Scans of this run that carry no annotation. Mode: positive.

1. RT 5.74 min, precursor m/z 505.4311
peak_mz,rel_int %
105.0724,63
111.9605,42
113.0972,44
119.0856,100
131.0868,49
133.0642,47
135.1213,74
143.1049,61
150.1010,42
163.1194,44
165.1328,42
175.1460,40
185.1347,54
191.1459,61
223.1275,42
223.1809,42
225.1669,49
226.2238,40
229.1969,42
235.2074,54
273.2262,47
309.1733,46
316.2874,42
319.2254,53
325.2138,61
331.1276,49
347.6782,42
363.2054,46
369.2705,46
393.2948,44
401.3103,42
451.3218,56
487.3575,42
497.8417,42
502.2811,42
503.2927,95

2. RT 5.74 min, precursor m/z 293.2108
peak_mz,rel_int %
109.0617,25
117.0727,33
121.0927,27
125.0939,33
135.0831,33
141.1304,29
146.0008,29
149.0895,27
149.1358,28
151.1429,24
154.1371,28
161.0653,25
161.1284,24
165.1231,28
177.0915,24
180.0805,28
192.1486,29
193.1227,30
193.2001,24
194.0882,25
210.0385,28
215.1724,25
217.1994,24
232.0955,38
235.2055,54
239.2402,27
263.1562,28
270.1099,30
273.1408,27
275.1937,100
276.1979,29
277.1840,25
277.2214,27
290.1960,29
291.1587,24
291.1933,54

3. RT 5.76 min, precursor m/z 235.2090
peak_mz,rel_int %
91.0536,10
92.0586,5
95.0837,6
98.0710,9
106.0657,5
107.0867,5
113.0951,5
117.0726,5
119.0846,8
121.1019,13
122.1026,9
123.1159,5
127.0583,5
132.0890,5
133.0999,8
135.1151,9
137.0977,7
137.1343,5
147.1185,8
149.1308,5
151.1086,5
151.1516,6
161.1310,11
165.1251,5
175.1459,6
177.1656,5
187.1438,6
191.1826,8
192.1844,6
193.0397,5
207.2185,5
215.0323,5
217.1954,58
218.1955,14
219.2069,5
235.2057,100

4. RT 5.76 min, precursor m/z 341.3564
peak_mz,rel_int %
97.9647,4
115.0507,4
133.0963,4
149.1404,5
163.0748,8
164.0818,4
183.1051,4
186.0764,4
186.1279,4
189.0771,4
218.1573,4
220.2147,4
257.1245,4
269.1272,5
276.1670,5
283.0703,4
288.1573,4
295.0764,4
296.2948,29
298.2851,4
307.1889,4
315.3075,6
321.2212,4
323.2408,4
339.2221,3
341.3519,100

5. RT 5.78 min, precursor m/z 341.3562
peak_mz,rel_int %
105.0366,9
107.0487,6
109.1031,6
110.1105,7
123.0829,8
127.0336,7
128.9590,6
131.0832,7
139.9956,6
152.0583,7
155.0987,7
157.0858,6
159.1157,7
163.0758,18
197.1579,6
212.0862,6
228.1805,6
239.2462,7
240.2405,7
251.0399,6
251.2024,8
261.2162,6
294.1276,6
296.2970,27
298.1167,7
302.2883,6
313.2115,7
315.3136,6
321.2068,7
324.2498,7
327.0778,24
334.1733,7
339.1014,7
339.1723,7
339.2387,8
341.3513,100

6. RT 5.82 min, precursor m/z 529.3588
peak_mz,rel_int %
95.0585,12
107.0878,11
117.0726,13
125.1028,14
146.0416,12
165.0833,11
166.0974,15
171.1262,13
175.0996,14
177.1206,12
189.1599,14
194.1269,11
201.1251,11
221.1391,12
228.1669,13
235.0518,13
235.1982,11
247.1366,12
254.1460,12
261.1250,12
289.1639,16
291.2143,12
372.2533,12
403.2414,12
413.2652,29
414.2766,13
429.3128,13
438.3524,12
470.3097,14
471.3046,17
497.3049,12
506.1938,12
509.9985,13
514.3214,13
526.3225,12
527.3339,100

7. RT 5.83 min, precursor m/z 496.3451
peak_mz,rel_int %
97.0656,7
101.0546,7
104.1064,29
109.1074,6
124.9990,19
126.0095,14
127.1077,6
130.9649,7
143.0895,6
161.1284,7
165.0923,6
166.0641,7
179.1019,7
182.0951,6
183.1008,7
184.0718,43
202.1669,7
213.0690,6
215.1724,8
238.2480,7
257.1565,6
261.1765,6
270.2079,9
277.2172,7
280.7538,7
311.1883,7
319.1899,7
339.1859,9
346.2155,8
363.6992,7
367.2682,7
441.2615,7
445.2896,8
478.3214,12
493.2895,7
496.3395,100

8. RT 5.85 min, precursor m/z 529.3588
peak_mz,rel_int %
91.0542,17
106.0637,17
123.0741,16
125.0961,37
141.0893,20
149.1380,20
166.0641,16
215.1840,20
218.2102,16
219.1422,20
255.2090,20
256.1945,17
260.1685,16
303.1962,24
305.1817,17
319.1887,17
322.2769,20
323.1912,16
331.0697,16
375.7869,17
402.2679,18
413.2700,35
414.2711,17
415.2346,17
415.2699,27
415.2831,27
455.2533,17
469.2837,29
472.3396,22
473.3163,19
482.3449,16
492.3782,16
510.0031,19
511.3375,17
515.9966,17
527.3329,100

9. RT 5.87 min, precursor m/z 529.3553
peak_mz,rel_int %
95.0857,28
101.0985,28
131.0878,24
155.1037,35
157.0659,25
164.1099,25
165.0945,24
171.0846,24
217.1512,26
221.1333,25
234.1079,28
237.2302,27
242.1530,25
247.1710,28
261.1074,44
261.2419,24
264.1671,25
277.1707,27
289.1808,26
303.1960,33
351.2386,25
376.2996,25
413.2680,92
425.3302,32
427.2903,38
428.2883,25
429.2550,26
430.3637,28
467.3037,29
471.3094,34
478.7710,25
498.3873,25
511.4184,26
512.3765,26
514.3134,26
527.3312,100

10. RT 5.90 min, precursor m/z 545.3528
peak_mz,rel_int %
93.0725,20
98.0376,24
99.0432,20
110.1065,19
123.0764,21
133.0849,42
135.1132,20
157.0959,19
161.1108,23
184.1047,20
191.1083,26
207.1013,19
235.0977,22
246.1563,36
247.1284,20
260.1301,23
272.2314,21
293.2522,26
303.1983,30
321.1786,20
329.2026,40
330.2152,20
345.2143,35
361.2389,29
362.7027,22
373.1823,21
402.1923,20
403.2476,31
415.0929,22
429.2616,37
431.2718,44
432.2839,23
481.0110,29
487.3035,30
507.3263,20
543.3289,100

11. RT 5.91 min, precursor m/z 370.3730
peak_mz,rel_int %
102.8694,4
117.0447,4
123.1182,4
133.0573,4
143.0847,4
161.0930,4
221.1510,4
227.1177,4
234.1110,4
241.1938,4
259.2458,4
265.1175,5
268.2629,7
306.2767,4
327.0233,4
331.1239,4
334.2498,4
345.1936,5
353.2679,3
354.2974,3
366.7692,4
368.1453,3
368.3629,3
370.3679,100

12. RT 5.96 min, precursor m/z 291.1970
peak_mz,rel_int %
98.0572,5
109.0670,8
112.9745,6
123.1160,5
133.1036,6
147.1175,7
151.1062,5
158.1091,7
188.9458,7
189.1590,5
217.1954,5
220.2117,5
230.2031,5
231.1240,6
237.2331,5
247.1959,6
272.2243,5
280.1476,7
291.1933,100

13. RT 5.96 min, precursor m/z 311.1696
peak_mz,rel_int %
99.0796,6
105.0725,14
111.0409,7
121.0642,7
127.0784,7
133.1054,8
135.0443,100
136.0471,23
143.0085,6
150.0717,6
153.0922,6
155.1425,6
161.0970,29
162.1115,8
165.0564,6
166.0537,7
171.1235,8
175.1469,6
177.0941,9
183.0701,6
185.1311,6
195.1392,12
205.1544,6
213.0759,6
229.1967,6
235.1737,7
243.2172,9
253.1137,6
264.2375,7
267.2322,7
271.2706,6
273.2176,6
277.2178,7
279.2229,11
291.1950,11
291.2297,7

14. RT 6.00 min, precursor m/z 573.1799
peak_mz,rel_int %
97.0655,3
107.0877,3
109.0662,5
113.0611,5
123.0791,3
133.1015,4
135.0829,3
147.1126,4
149.0238,3
151.1069,5
155.0664,3
163.0468,3
173.1293,3
179.1105,4
189.1316,3
193.0791,4
209.1532,4
216.1473,3
227.1640,4
228.1676,4
231.1239,3
241.1102,3
243.1622,4
249.2208,3
259.1292,3
277.1328,3
280.2028,3
341.0664,3
341.2133,3
343.2225,3
347.1812,3
385.1109,3
420.1588,3
537.3362,3
538.3544,4
573.1720,100

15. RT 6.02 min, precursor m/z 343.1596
peak_mz,rel_int %
105.0335,49
106.0417,5
135.0459,2
141.1292,2
152.1195,2
163.0756,100
163.1458,2
164.0793,11
165.0815,3
177.0913,2
189.1671,2
219.2066,2
237.0737,2
237.2301,2
240.2330,2
281.2499,2
296.2921,1
307.1885,2
325.2348,2
341.3512,5

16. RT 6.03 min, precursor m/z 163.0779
peak_mz,rel_int %
105.0339,100
105.0667,3
106.0372,8
128.0191,3
133.0984,2
148.0738,3
153.1019,3
163.0752,93

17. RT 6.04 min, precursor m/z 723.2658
peak_mz,rel_int %
91.0618,5
105.0311,5
125.0960,4
162.1039,5
166.0640,4
167.9936,5
168.0787,4
180.9993,6
183.0325,4
196.0595,5
223.0561,4
267.0892,5
270.2339,5
296.1667,4
306.1686,5
331.2033,5
335.2208,4
359.1746,4
366.1419,5
379.1510,13
381.1094,100
382.1129,27
383.1055,18
385.2381,11
388.2678,5
433.0544,8
461.2163,5
522.3293,5
543.3379,4
550.3256,4
553.3192,5
654.9045,5
687.4338,5
691.8141,5
720.5226,5
721.4819,9

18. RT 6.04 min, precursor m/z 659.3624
peak_mz,rel_int %
121.1036,12
122.0515,8
153.9964,9
154.0901,9
163.0794,8
177.1179,10
196.1653,9
209.0282,8
211.0538,8
223.1362,10
227.1276,8
281.2101,10
291.2127,9
299.1612,12
314.1693,9
317.2068,13
319.2216,13
325.1526,9
332.1375,8
338.1721,8
343.1553,8
344.2094,8
364.1509,10
365.1364,100
366.1394,29
367.1468,8
367.3327,8
399.6641,11
407.2957,8
421.7703,12
457.2965,8
535.2858,8
539.2997,10
595.7970,9
613.3313,9
655.8868,9

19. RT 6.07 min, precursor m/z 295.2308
peak_mz,rel_int %
97.0263,8
99.0845,8
103.0549,7
107.0495,8
110.0626,8
121.1031,22
127.0403,8
131.0894,13
135.1164,20
147.1145,11
149.1322,17
151.1119,25
161.1291,26
163.1094,10
166.0947,9
167.1091,12
179.1411,22
185.1299,9
189.1271,14
195.1317,9
199.1480,16
201.1946,8
203.1517,10
215.0279,8
217.1915,8
222.1565,12
231.2117,10
241.1985,10
242.1920,9
257.2461,11
259.2018,11
269.1727,9
277.2153,100
278.2154,9
279.2302,20
293.2071,19

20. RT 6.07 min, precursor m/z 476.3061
peak_mz,rel_int %
107.0503,14
109.0284,5
117.0676,10
132.0661,6
135.0797,33
151.0402,6
161.1358,6
163.0774,8
165.0867,6
172.1132,6
173.0960,14
177.0914,6
187.0458,7
191.1071,100
192.1064,13
194.1656,6
196.1263,6
209.0943,10
235.1300,9
239.0955,6
253.1455,11
265.1497,6
266.0959,7
309.2053,21
310.2094,8
323.1560,12
325.1705,10
335.2644,6
341.1658,6
343.1589,6
362.1271,6
415.2343,6
434.2160,6
437.3371,8
459.2715,13
476.3091,9

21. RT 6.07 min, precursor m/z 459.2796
peak_mz,rel_int %
99.0420,7
105.0321,8
107.0477,12
113.0971,9
120.0588,8
135.0799,46
143.1012,8
145.0653,8
147.0837,11
147.1210,8
151.0744,7
161.1374,7
163.0728,32
173.0957,12
191.1059,100
192.1121,19
199.1646,7
209.1144,7
235.1334,18
236.1350,7
237.1351,9
240.0926,7
253.1385,15
277.1242,7
279.2332,7
309.2045,24
315.9973,20
323.1630,26
324.1674,11
326.1643,7
334.1405,7
414.0703,10
417.0959,8
444.1010,8
457.3201,12
459.2730,10

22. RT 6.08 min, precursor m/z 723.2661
peak_mz,rel_int %
105.0341,6
107.0610,5
111.0849,7
121.0642,6
121.0992,5
132.9953,6
133.0801,6
157.0958,6
165.1225,6
207.0696,8
214.1178,6
237.0739,8
244.0023,6
257.0766,6
257.1116,7
261.1248,7
266.0472,6
287.2095,7
296.1632,6
308.2245,7
343.1552,6
345.1211,6
365.1364,18
366.1356,11
380.9688,7
381.1092,100
381.1822,7
382.1089,21
383.1124,15
384.0990,6
385.2434,9
386.2372,6
444.0943,8
445.2892,6
473.0630,6
721.3065,6

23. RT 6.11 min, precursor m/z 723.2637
peak_mz,rel_int %
94.0666,1
98.0965,2
105.0688,2
112.0866,2
131.0490,2
147.1102,2
165.0892,2
167.1083,2
184.1153,2
186.0410,2
199.1561,2
209.1144,1
211.0711,2
217.0163,2
228.0873,2
236.1503,2
238.0544,2
297.0706,1
321.2352,2
360.2718,1
365.1364,13
366.1407,3
380.2589,2
381.1100,100
382.1137,32
383.1103,11
383.2948,2
384.1141,6
384.2119,2
384.2782,2
401.6696,2
411.0920,2
465.1784,2
479.3581,2
497.3356,2
514.2499,2

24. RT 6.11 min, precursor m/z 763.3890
peak_mz,rel_int %
105.0321,6
146.9811,5
155.1110,3
221.0550,7
234.9694,3
246.1579,3
265.1367,4
277.1142,4
283.0233,3
317.1610,3
321.1437,9
329.1765,3
349.1920,3
365.0980,3
365.1336,24
366.1349,12
367.1573,4
368.1543,3
371.2487,4
399.1196,4
420.2730,3
421.2319,100
421.3027,4
422.2368,26
423.2326,5
423.2732,4
435.0864,4
436.0793,4
437.0780,3
452.2806,5
453.2428,4
455.2309,4
514.0966,3
515.1204,3
642.4580,3
716.5353,4

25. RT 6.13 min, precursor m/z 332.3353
peak_mz,rel_int %
91.0548,14
95.0856,5
101.0405,5
106.0464,15
109.1031,5
115.0571,6
121.0970,6
127.0740,5
131.0741,6
135.1223,5
149.0582,10
150.0630,6
163.0709,4
190.1803,7
197.1356,5
203.1035,6
209.9497,5
213.1628,6
215.1839,5
241.2752,5
244.1327,5
252.0079,5
268.2602,5
277.2037,5
289.1823,6
295.0933,5
330.2018,5
332.3315,100

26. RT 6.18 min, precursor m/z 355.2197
peak_mz,rel_int %
91.0537,7
102.0514,7
104.0158,6
107.0710,100
108.0713,6
109.0635,8
111.0493,7
120.0884,6
124.9938,6
125.0582,7
128.0777,6
137.0566,6
149.1331,6
155.1061,6
169.1294,7
169.1915,9
177.0941,6
177.1285,6
187.0273,9
189.0196,7
191.1769,11
197.0993,8
227.1785,6
267.2127,6
275.2563,6
284.0445,6
299.2374,6
310.3097,6
315.1885,6
328.1674,7
331.3119,6
335.1699,6
338.2892,6
345.1544,6
347.1963,6
353.2212,9

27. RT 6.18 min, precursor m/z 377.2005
peak_mz,rel_int %
95.0846,6
108.0735,7
135.0461,13
135.1177,7
147.0813,7
149.0311,8
163.1485,7
173.1241,7
174.1406,7
183.0890,7
187.1111,7
193.1557,7
195.1288,6
201.1307,7
207.0153,8
208.1812,8
214.1702,8
221.1716,7
235.1249,7
250.0958,7
251.0693,7
272.0896,9
287.1086,7
297.2403,100
298.2455,24
299.2450,6
313.2115,9
332.2535,7
340.2703,8
345.2261,8
349.2145,8
358.2897,8
359.2650,7
375.2974,7
375.3705,10

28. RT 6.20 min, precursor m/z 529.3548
peak_mz,rel_int %
131.0861,19
135.1223,17
143.1069,38
159.1182,24
170.0822,18
175.1156,17
189.1290,19
193.1230,23
195.0726,24
223.1293,19
251.1250,22
259.1464,18
261.1795,25
268.9575,17
287.2079,30
291.0872,18
302.1086,18
302.1984,18
305.1711,26
328.2575,17
331.2142,17
337.1930,17
369.2321,17
370.2407,20
371.2592,25
387.2494,21
410.1776,17
410.2381,19
413.2644,64
469.2889,21
471.3124,37
472.3044,39
473.3328,25
473.3831,19
526.3110,18
527.3292,100

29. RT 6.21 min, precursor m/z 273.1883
peak_mz,rel_int %
95.0856,3
99.0460,2
109.0999,3
113.0548,2
115.0528,2
123.1153,3
129.0684,3
148.1208,2
150.9521,2
152.1171,2
155.0848,2
157.0979,3
169.0994,2
173.1397,2
182.1141,3
185.0945,4
189.1632,8
197.1322,15
210.1049,7
211.0306,2
212.1590,4
213.1669,2
215.1021,3
215.1721,2
225.1280,10
226.1285,2
227.1754,2
235.2042,5
236.2074,3
239.1108,2
240.1466,3
253.1674,2
255.1738,23
256.1759,2
271.3270,2
273.1849,100

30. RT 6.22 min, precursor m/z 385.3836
peak_mz,rel_int %
95.0841,3
97.0987,1
133.0961,1
136.1178,2
147.0799,2
162.1317,1
165.0713,2
188.1486,1
198.1221,1
240.1818,2
252.1277,2
252.1845,1
254.2472,2
255.1039,1
261.1440,1
267.2646,2
271.0645,2
271.1658,8
272.1730,2
275.1122,1
287.0915,2
294.2093,1
304.1541,1
314.1938,1
324.2461,2
324.3267,100
325.3293,19
326.3286,3
330.2270,2
330.9680,1
356.2039,1
368.1942,2
369.2325,1
383.1346,2
383.3192,1
385.3787,67

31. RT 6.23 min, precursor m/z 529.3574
peak_mz,rel_int %
107.0843,40
125.0951,23
143.1037,15
147.1150,16
187.1164,17
189.0871,15
193.1639,26
202.1129,19
207.0695,15
223.1405,17
240.1541,17
261.1472,18
266.1866,16
285.1947,15
304.1992,20
318.1496,15
343.9474,16
345.2415,26
370.2418,22
387.2614,47
398.2753,17
411.2475,27
413.2646,81
414.2757,36
427.2938,26
445.2890,18
451.2790,17
456.3656,32
469.2994,34
471.3076,51
495.3290,20
509.4729,16
511.4403,19
513.3092,23
518.9493,18
527.3342,100

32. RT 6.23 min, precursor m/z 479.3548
peak_mz,rel_int %
99.0453,25
105.0668,10
107.0837,12
108.0838,12
116.0637,10
119.0852,13
124.0487,10
133.0939,11
137.0868,9
139.1158,9
167.0749,10
178.0478,11
183.1008,12
209.1173,11
227.2025,10
229.1275,11
231.1694,10
265.0630,10
275.1493,10
283.1605,10
314.7545,12
338.2086,11
359.6646,10
360.2115,11
379.2943,10
418.3190,12
419.2711,10
447.2987,12
459.3787,10
461.3358,100
462.3412,40
463.3062,13
463.3417,16
476.3334,10
477.3075,12
477.3396,11

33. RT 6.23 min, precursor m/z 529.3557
peak_mz,rel_int %
143.1036,17
145.1132,19
146.1088,19
191.1357,17
208.0807,17
227.1276,28
239.1293,23
245.1371,20
273.1209,18
275.1321,17
309.1730,18
313.2065,43
324.2140,19
329.2225,20
332.1483,17
332.1737,29
332.2607,17
338.6878,17
370.2515,21
371.2448,33
387.2509,31
393.3655,17
413.2670,95
414.2676,32
414.3476,17
415.2851,27
427.2705,17
445.2786,25
455.2750,28
469.2916,27
471.3117,43
473.3158,31
495.3496,20
511.3397,21
527.2709,27
527.3340,100

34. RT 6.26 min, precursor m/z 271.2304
peak_mz,rel_int %
95.0845,32
106.0739,8
107.0857,8
109.0658,13
109.1012,59
110.1048,9
111.1181,14
113.0613,11
119.0873,10
121.0993,15
123.0808,13
123.1185,34
133.1017,16
135.1167,20
137.1312,26
141.0945,8
143.0871,8
147.1152,14
149.1282,8
150.1351,8
151.1103,12
151.1486,17
161.1338,16
165.1635,10
175.1452,14
191.1786,9
193.1554,9
207.2100,44
217.1943,100
218.1950,10
225.2589,8
235.2047,54
236.2095,12
244.2665,9
248.1597,9
257.1437,14

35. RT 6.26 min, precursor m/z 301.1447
peak_mz,rel_int %
117.0705,4
119.0992,6
148.1249,5
163.1156,4
175.1443,4
203.0838,5
211.1319,4
223.0324,4
228.0230,3
240.2251,3
242.2200,4
245.0738,5
248.9857,3
256.9971,4
258.2544,4
264.2442,4
265.2137,9
267.0019,3
267.2319,3
269.1403,4
276.2679,4
281.0539,5
282.0500,7
283.0404,4
283.1139,4
283.2355,6
284.0466,4
284.1988,4
285.2421,4
288.0122,5
299.0601,25
301.1402,100

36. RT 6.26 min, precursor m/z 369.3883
peak_mz,rel_int %
78.8753,1
97.0989,1
97.9667,1
107.0834,1
109.1094,1
113.0634,1
125.1361,1
139.9580,1
143.1180,1
145.1061,1
148.0741,1
151.0672,1
155.1013,1
157.9168,1
161.1334,1
169.1036,1
170.0875,1
194.0854,1
197.0492,1
213.1590,1
239.0526,1
239.9634,1
257.2202,1
264.1472,1
267.2681,1
284.1418,1
299.0582,1
323.7562,1
324.3256,12
325.3292,5
326.3283,2
327.1419,1
329.1985,1
360.2117,1
367.1476,1
369.3837,100

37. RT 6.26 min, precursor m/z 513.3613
peak_mz,rel_int %
101.0626,14
105.0689,16
107.0858,13
117.0727,12
125.0929,13
127.1121,25
141.0916,13
144.1104,13
147.1151,21
151.9972,14
155.1483,15
185.1068,11
191.1055,11
195.1365,13
203.1745,13
211.1522,12
217.1369,13
220.0968,13
227.1279,13
257.1342,13
287.1789,12
307.2169,13
309.1857,12
317.1259,12
327.1945,25
346.2968,12
397.2706,25
405.3362,13
416.1994,14
455.3155,25
457.3221,12
466.3373,17
495.3438,20
496.3366,12
497.3272,18
511.3405,100

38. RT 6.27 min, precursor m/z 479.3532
peak_mz,rel_int %
93.0694,15
99.0143,9
107.0807,9
110.0647,9
113.1225,10
121.1036,9
132.1049,11
134.0968,9
139.0750,9
151.0891,10
153.1094,10
166.1178,10
181.0862,9
183.1036,10
189.1207,9
211.1029,9
217.0925,10
223.1317,17
228.1985,9
241.1453,11
261.1753,12
279.1886,10
283.1662,13
341.2702,9
341.2979,9
437.1891,25
455.1912,10
456.1953,12
458.3855,9
461.2504,11
461.3354,53
462.3392,47
463.3572,10
477.3597,16
477.3919,21
479.3494,100

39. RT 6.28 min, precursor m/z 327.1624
peak_mz,rel_int %
92.0262,6
95.0856,8
105.0706,7
106.0718,8
115.0519,12
117.0715,6
118.0747,6
133.1031,7
135.0425,15
145.1012,8
146.0717,10
150.0693,11
161.0954,100
162.1004,13
168.9949,6
187.1437,6
206.9866,6
213.0921,7
217.1986,12
228.0183,6
238.1833,6
243.1335,9
251.0777,8
268.2667,6
275.1981,6
280.2374,6
285.1848,7
285.2793,21
286.2816,7
291.2467,9
295.1890,6
302.0652,5
303.2223,8
309.2262,6
313.2713,6
324.3178,6

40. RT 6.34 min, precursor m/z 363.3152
peak_mz,rel_int %
105.0708,26
106.0349,26
111.0828,28
111.1152,27
119.0861,25
121.0642,30
128.0575,25
133.0855,56
133.1077,25
135.0437,26
151.0947,30
154.0556,27
161.1333,23
163.0758,26
164.0787,59
169.2001,27
171.1105,26
173.1293,26
174.9917,25
175.1495,32
177.0729,33
177.1178,23
189.1671,23
195.1225,100
211.1433,31
214.1905,23
244.2166,26
269.2347,31
286.1693,23
305.1016,26
313.2587,23
323.2517,23
331.2793,30
347.2531,31
351.7864,30
361.2287,44

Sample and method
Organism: Homo sapiens
Mass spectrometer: maXis
Study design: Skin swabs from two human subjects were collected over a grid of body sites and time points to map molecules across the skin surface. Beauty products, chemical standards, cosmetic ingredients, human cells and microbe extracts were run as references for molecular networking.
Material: skin swab
Study: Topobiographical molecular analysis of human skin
